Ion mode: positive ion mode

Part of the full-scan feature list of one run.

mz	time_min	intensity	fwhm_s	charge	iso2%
517.987	4.08	2.3e4	2	3	-
615.977	4.08	2.2e4	2	-	-
787.207	4.08	2.1e4	2	2	-
524.503	4.08	1.9e4	2	3	-
520.003	4.08	1.8e4	2	3	-
530.151	4.08	1.5e4	2	-	-
632.162	4.08	1.3e4	2	-	-
528.161	4.08	5.3e4	3	3	-
626.391	4.08	4.6e4	3	-	-
635.790	4.08	4.6e4	2	1	-
635.198	4.08	4.3e4	2	-	-
534.677	4.08	4.2e4	2	3	-
532.009	4.08	4.2e4	2	-	-
529.158	4.08	4.0e4	3	-	-
795.729	4.08	3.8e4	2	-	-
639.794	4.08	3.7e4	2	-	-
532.175	4.08	3.6e4	2	-	-
528.990	4.08	3.3e4	3	3	-
624.780	4.08	3.2e4	2	-	-
635.991	4.08	3.0e4	2	-	-
627.986	4.08	2.9e4	2	-	-
525.324	4.08	2.8e4	2	3	-
619.381	4.08	2.7e4	2	-	-
533.658	4.08	2.4e4	2	-	-
778.232	4.08	2.3e4	2	-	-
615.777	4.08	2.2e4	2	-	-
520.656	4.08	2.1e4	2	-	-
798.211	4.08	2.1e4	2	2	-
651.592	4.08	2.1e4	2	-	-
634.367	4.08	2.0e4	2	-	-
642.590	4.08	1.9e4	2	-	-
529.987	4.08	1.8e4	1	-	-
640.969	4.08	1.7e4	2	-	-
538.661	4.08	1.4e4	1	-	-
525.147	4.08	1.3e4	1	-	-
644.004	4.09	4.8e4	2	-	-
540.001	4.09	4.5e4	3	3	-
539.343	4.09	4.4e4	3	3	-
644.597	4.09	4.1e4	3	-	-
536.328	4.09	4.0e4	2	-	-
532.829	4.09	4.0e4	3	-	-
532.663	4.09	3.9e4	3	3	-
648.602	4.09	3.7e4	2	-	-
644.795	4.09	3.4e4	2	-	-
539.173	4.09	3.1e4	2	3	-
628.190	4.09	2.9e4	2	-	-
795.477	4.09	2.8e4	2	2	-
788.988	4.09	2.7e4	3	-	-
537.154	4.09	2.6e4	2	-	-
633.589	4.09	2.5e4	2	-	-
651.394	4.09	2.1e4	3	-	-
546.162	4.09	2.0e4	2	-	-
531.836	4.09	2.0e4	1	-	-
789.243	4.09	1.9e4	2	-	-
177.109	4.09	1.7e4	3	-	-
660.395	4.09	1.6e4	1	-	-
543.344	4.09	5.0e4	2	-	-
657.406	4.09	4.4e4	2	-	-
542.678	4.09	3.9e4	3	-	-
544.662	4.09	3.7e4	2	1	-
546.516	4.09	3.5e4	2	3	-
548.162	4.09	3.0e4	2	-	-
644.395	4.09	2.9e4	2	-	-
624.581	4.09	2.8e4	2	-	-
806.977	4.09	2.8e4	2	-	-
660.198	4.09	2.0e4	1	-	-
809.218	4.09	1.9e4	2	-	-
651.973	4.09	1.8e4	1	-	-
653.401	4.10	5.0e4	2	1	-
817.002	4.10	5.0e4	2	-	-
652.206	4.10	4.5e4	2	-	-
652.809	4.10	4.5e4	2	-	-
666.212	4.10	3.6e4	2	-	-
541.000	4.10	3.5e4	2	-	-
653.601	4.10	3.3e4	2	-	-
828.994	4.10	3.0e4	1	-	-
645.596	4.10	2.8e4	1	-	-
817.993	4.10	2.8e4	2	-	-
553.849	4.10	2.7e4	2	-	-
642.191	4.10	2.6e4	2	-	-
551.666	4.10	2.6e4	1	3	-
547.838	4.10	2.5e4	2	2	-
553.167	4.10	2.5e4	2	2	-
653.197	4.10	2.4e4	1	-	-
810.997	4.10	2.4e4	3	2	-
538.157	4.10	2.1e4	2	-	-
642.394	4.10	2.0e4	2	-	-
820.733	4.10	1.9e4	2	-	-
669.585	4.10	1.8e4	2	-	-
661.010	4.10	4.5e4	2	-	-
661.616	4.10	4.4e4	2	-	-
662.207	4.10	4.0e4	2	1	-
667.008	4.10	3.7e4	3	-	-
554.351	4.10	3.6e4	2	-	-
828.748	4.10	3.6e4	2	-	-
675.019	4.10	3.5e4	2	-	-
552.166	4.10	3.2e4	2	-	-
558.842	4.10	3.2e4	2	-	-
662.405	4.10	3.0e4	1	-	-
831.486	4.10	2.8e4	1	-	-
560.673	4.10	2.7e4	2	-	-
662.001	4.10	2.6e4	1	-	-
820.480	4.10	2.6e4	2	-	-
833.009	4.10	2.5e4	2	-	-
645.799	4.10	2.5e4	2	-	-
650.999	4.10	2.5e4	2	-	-
654.603	4.10	2.3e4	2	-	-
568.014	4.10	2.1e4	2	-	-
667.588	4.10	1.8e4	1	-	-
562.011	4.11	5.3e4	3	3	-
670.423	4.11	4.0e4	2	-	-
559.169	4.11	3.9e4	3	-	-
669.817	4.11	3.8e4	2	-	-
555.669	4.11	3.7e4	2	-	-
671.011	4.11	3.3e4	2	-	-
671.211	4.11	2.7e4	2	-	-
556.019	4.11	2.5e4	2	-	-
659.802	4.11	2.3e4	2	-	-
560.509	4.11	2.0e4	2	-	-
842.490	4.11	2.0e4	1	-	-
562.669	4.11	1.9e4	1	-	-
679.228	4.12	4.8e4	2	-	-
678.619	4.12	4.4e4	2	-	-
566.673	4.12	3.9e4	2	-	-
679.814	4.12	3.7e4	2	-	-
679.418	4.12	3.6e4	7	-	-
563.014	4.12	3.6e4	2	-	-
687.426	4.12	3.6e4	3	-	-
573.680	4.12	3.2e4	2	3	-
680.015	4.12	3.2e4	2	1	-
566.510	4.12	2.9e4	2	-	-
688.423	4.12	2.7e4	2	-	-
672.211	4.12	2.6e4	2	-	-
672.014	4.12	2.5e4	1	-	-
839.997	4.12	2.4e4	2	-	-
670.807	4.12	2.4e4	1	-	-
569.852	4.12	2.3e4	2	-	-
676.393	4.12	2.1e4	2	-	-
853.501	4.12	1.8e4	2	-	-
860.275	4.12	5.2e4	3	2	-
583.196	4.12	5.1e4	2	2	-
569.352	4.12	5.1e4	3	3	-
568.531	4.12	5.0e4	3	3	-
573.519	4.12	4.5e4	2	-	-
861.025	4.12	3.9e4	3	2	-
574.177	4.12	3.7e4	2	-	-
569.186	4.12	3.7e4	2	-	-
575.184	4.12	3.4e4	3	-	-
688.031	4.12	3.4e4	2	-	-
570.351	4.12	3.0e4	3	-	-
567.676	4.12	2.9e4	2	2	-
570.176	4.12	2.8e4	2	-	-
560.343	4.12	2.8e4	5	-	-
581.683	4.12	2.6e4	1	2	-
850.756	4.12	2.4e4	2	-	-
677.413	4.12	2.4e4	1	-	-
577.535	4.12	2.3e4	2	-	-
589.858	4.12	2.3e4	2	3	-
688.820	4.12	2.2e4	1	-	-
861.764	4.12	2.1e4	2	-	-
855.524	4.12	1.9e4	3	-	-
579.365	4.13	5.2e4	3	-	-
700.442	4.13	5.0e4	2	-	-
582.686	4.13	4.3e4	2	-	-
577.684	4.13	4.1e4	2	-	-
581.181	4.13	4.0e4	1	3	-
701.432	4.13	3.9e4	2	-	-
693.424	4.13	3.9e4	3	-	-
575.859	4.13	3.9e4	2	2	-
591.187	4.13	3.5e4	2	-	-
697.425	4.13	3.4e4	2	-	-
688.620	4.13	3.0e4	2	-	-
692.627	4.13	2.9e4	2	-	-
696.832	4.13	2.8e4	2	-	-
581.355	4.13	2.6e4	2	-	-
575.021	4.13	2.3e4	2	-	-
677.613	4.13	2.2e4	1	-	-
872.772	4.13	2.1e4	2	-	-
199.124	4.13	1.6e4	3	-	-
588.686	4.13	5.0e4	2	-	-
709.247	4.13	4.8e4	2	-	-
871.280	4.13	4.7e4	2	2	-
585.187	4.13	4.0e4	3	2	-
582.522	4.13	3.2e4	2	-	-
705.642	4.13	3.2e4	2	-	-
592.187	4.13	3.0e4	2	2	-
584.688	4.13	2.9e4	2	3	-
221.138	4.13	2.8e4	4	-	-
265.166	4.13	2.6e4	3	-	-
582.360	4.13	2.5e4	3	-	-
696.230	4.13	2.5e4	2	-	-
881.043	4.14	5.2e4	2	1	67
705.238	4.14	4.6e4	3	-	-
705.441	4.14	4.6e4	2	-	-
589.695	4.14	3.5e4	2	3	-
588.523	4.14	3.1e4	2	-	-
719.045	4.14	2.8e4	2	-	-
883.780	4.14	2.4e4	1	-	-
577.857	4.14	2.4e4	2	-	-
595.842	4.14	2.3e4	2	-	-
718.844	4.14	5.3e4	2	1	-
893.543	4.14	5.3e4	2	2	-
904.550	4.14	5.2e4	3	2	-
599.697	4.14	4.7e4	3	-	-
718.051	4.14	4.4e4	2	-	-
597.872	4.14	4.3e4	2	-	-
596.192	4.14	4.3e4	2	-	-
714.046	4.14	4.3e4	2	-	-
597.194	4.14	4.2e4	3	2	-
604.698	4.14	4.1e4	3	-	-
714.243	4.14	4.1e4	3	-	-
590.536	4.14	4.1e4	2	-	-
722.848	4.14	3.7e4	2	-	-
723.444	4.14	3.7e4	6	-	-
893.297	4.14	3.6e4	2	2	-
719.239	4.14	3.6e4	2	-	-
723.047	4.14	3.6e4	2	-	-
592.530	4.14	3.2e4	2	-	-
612.200	4.14	3.1e4	2	-	-
603.695	4.14	2.7e4	2	2	-
603.048	4.14	2.7e4	2	-	-
710.238	4.14	2.6e4	2	-	-
600.046	4.14	2.6e4	2	-	-
727.849	4.14	2.5e4	2	-	-
722.644	4.14	2.0e4	1	-	-
503.310	4.14	1.9e4	7	-	-
610.699	4.15	5.1e4	3	1	-
605.209	4.15	4.9e4	3	-	-
602.871	4.15	4.7e4	2	-	-
726.858	4.15	4.5e4	2	-	-
903.061	4.15	4.3e4	2	1	-
606.550	4.15	4.2e4	2	-	-
612.556	4.15	3.9e4	2	3	-
728.043	4.15	3.8e4	2	-	-
714.447	4.15	3.7e4	3	-	-
731.653	4.15	3.1e4	3	-	-
604.535	4.15	3.0e4	2	-	-
221.135	4.15	2.8e4	3	-	-
610.539	4.15	2.7e4	2	-	-
612.041	4.15	2.6e4	2	-	-
177.112	4.15	2.5e4	7	-	-
243.149	4.15	2.3e4	5	-	-
619.375	4.15	2.1e4	2	3	-
915.557	4.15	5.0e4	3	2	-
606.038	4.15	4.5e4	2	3	-
620.706	4.15	4.1e4	2	2	-
914.068	4.15	4.0e4	2	-	-
617.706	4.15	4.0e4	2	3	-
735.663	4.15	3.8e4	2	-	-
619.208	4.15	3.6e4	3	3	-
618.204	4.15	3.6e4	2	-	-
607.041	4.15	3.5e4	2	-	-
915.308	4.15	3.4e4	2	2	-
731.855	4.15	3.1e4	2	-	-
604.372	4.15	3.0e4	2	-	-
736.849	4.15	2.8e4	2	-	-
614.704	4.15	2.8e4	2	-	-
530.902	4.15	2.6e4	2	-	-
265.163	4.15	2.4e4	7	-	-
749.466	4.15	2.3e4	2	-	-
133.084	4.15	2.0e4	5	-	-
309.190	4.15	1.7e4	3	-	-
617.545	4.16	5.1e4	2	2	-
745.259	4.16	5.0e4	2	-	-
621.052	4.16	4.6e4	2	-	-
926.562	4.16	4.4e4	2	2	-
620.389	4.16	4.2e4	2	-	-
925.074	4.16	3.8e4	3	1	74
613.377	4.16	3.8e4	2	3	-
627.223	4.16	3.7e4	2	2	-
626.712	4.16	3.6e4	3	-	-
744.466	4.16	3.6e4	2	-	-
937.571	4.16	3.6e4	3	2	-
543.486	4.16	3.5e4	2	-	-
926.317	4.16	3.2e4	2	2	-
625.067	4.16	3.0e4	2	-	-
537.191	4.16	2.8e4	2	-	-
745.459	4.16	2.5e4	2	-	-
740.661	4.16	2.4e4	2	-	-
732.056	4.16	2.3e4	1	-	-
621.562	4.16	2.1e4	2	-	-
753.467	4.16	5.4e4	3	1	-
635.072	4.16	5.3e4	2	-	-
627.392	4.16	5.1e4	3	3	-
743.668	4.16	5.0e4	3	-	-
635.719	4.16	4.8e4	3	2	-
754.065	4.16	4.3e4	2	-	-
620.883	4.16	4.2e4	2	3	-
543.629	4.16	4.2e4	2	-	-
628.048	4.16	3.9e4	2	3	-
621.710	4.16	3.5e4	2	-	-
544.194	4.16	3.3e4	2	-	-
550.062	4.16	3.2e4	2	-	-
740.458	4.16	3.2e4	2	-	-
746.055	4.16	3.1e4	2	-	-
634.557	4.16	3.0e4	2	-	-
542.923	4.16	2.9e4	1	-	-
547.482	4.16	2.8e4	2	-	-
543.773	4.16	2.7e4	2	-	-
625.710	4.16	2.7e4	1	2	-
544.337	4.16	2.6e4	2	-	-
537.333	4.16	2.5e4	2	-	-
537.904	4.16	2.5e4	2	-	-
614.555	4.16	2.5e4	2	-	-
626.547	4.16	2.5e4	2	-	-
537.048	4.16	2.3e4	2	-	-
543.338	4.16	2.3e4	2	-	-
749.262	4.16	2.2e4	1	-	-
947.338	4.17	5.4e4	3	2	-
628.222	4.17	5.3e4	3	-	-
752.470	4.17	5.2e4	3	-	-
642.230	4.17	4.8e4	3	2	-
635.557	4.17	4.2e4	3	-	-
762.272	4.17	3.9e4	3	-	-
771.077	4.17	3.9e4	3	-	-
761.276	4.17	3.8e4	3	-	-
550.484	4.17	3.7e4	3	-	-
550.626	4.17	3.6e4	2	-	-
948.577	4.17	3.5e4	3	2	-
632.712	4.17	3.5e4	2	-	-
549.629	4.17	3.4e4	3	-	-
629.054	4.17	3.4e4	3	-	-
549.069	4.17	3.2e4	2	-	-
936.077	4.17	3.1e4	2	1	81
753.276	4.17	3.1e4	3	-	-
555.498	4.17	3.0e4	2	-	-
762.075	4.17	2.9e4	2	-	-
947.085	4.17	2.8e4	2	1	88
767.472	4.17	2.5e4	8	-	-
649.237	4.17	2.4e4	2	-	-
758.469	4.17	2.4e4	2	-	-
643.225	4.17	2.3e4	2	2	-
548.921	4.17	1.9e4	2	-	-
958.593	4.17	5.4e4	3	-	-
958.346	4.17	5.2e4	3	2	-
549.774	4.17	5.0e4	2	-	-
770.683	4.17	5.0e4	3	-	-
556.209	4.17	4.6e4	3	-	-
969.344	4.17	4.5e4	2	2	-
555.921	4.17	4.5e4	2	-	-
556.771	4.17	4.2e4	2	-	-
649.405	4.17	4.2e4	2	-	-
645.407	4.17	4.2e4	2	-	-
556.917	4.17	4.0e4	2	-	-
771.673	4.17	3.7e4	2	-	-
762.868	4.17	3.7e4	3	-	-
959.582	4.17	3.7e4	2	2	-
640.218	4.17	3.5e4	2	-	-
646.398	4.17	3.4e4	3	3	-
556.346	4.17	3.4e4	2	-	-
770.078	4.17	3.3e4	2	-	-
553.773	4.17	3.1e4	2	-	-
559.919	4.17	3.1e4	3	-	-
550.771	4.17	2.9e4	3	-	-
770.885	4.17	2.9e4	2	-	-
642.401	4.17	2.9e4	2	3	-
633.715	4.17	2.8e4	2	2	-
763.665	4.17	2.7e4	2	-	-
958.096	4.17	2.7e4	2	1	85
538.330	4.17	2.2e4	6	-	-
641.718	4.17	2.2e4	2	-	-
959.334	4.17	2.1e4	2	2	-
779.488	4.18	5.1e4	2	-	-
780.279	4.18	5.0e4	3	-	-
660.086	4.18	4.8e4	2	-	-
649.579	4.18	4.6e4	2	-	-
969.355	4.18	4.6e4	3	2	-
561.787	4.18	4.4e4	2	-	-
635.393	4.18	4.4e4	7	-	-
653.900	4.18	4.3e4	3	3	-
563.064	4.18	4.2e4	2	-	-
656.908	4.18	4.1e4	3	-	-
562.637	4.18	4.1e4	2	-	-
780.479	4.18	3.8e4	2	-	-
569.350	4.18	3.7e4	3	-	-
656.742	4.18	3.6e4	3	-	-
561.647	4.18	3.5e4	2	-	-
561.932	4.18	3.2e4	3	-	-
562.922	4.18	3.2e4	3	-	-
779.876	4.18	3.2e4	3	-	-
563.207	4.18	3.1e4	2	-	-
646.895	4.18	3.1e4	2	3	-
569.496	4.18	3.0e4	3	-	-
562.779	4.18	3.0e4	3	-	-
556.630	4.18	2.8e4	2	-	-
778.883	4.18	2.8e4	2	-	-
781.073	4.18	2.8e4	2	-	-
555.355	4.18	2.7e4	2	-	-
553.070	4.18	2.5e4	2	-	-
789.285	4.18	2.5e4	2	-	-
654.724	4.18	2.5e4	2	-	-
969.099	4.18	2.5e4	2	1	-
980.105	4.18	2.3e4	2	-	-
657.733	4.18	2.3e4	2	-	-
656.229	4.18	2.2e4	2	-	-
562.079	4.18	2.2e4	2	-	-
788.493	4.18	2.0e4	2	-	-
787.895	4.18	5.1e4	3	-	-
969.600	4.18	5.0e4	3	-	-
568.928	4.18	4.8e4	2	-	-
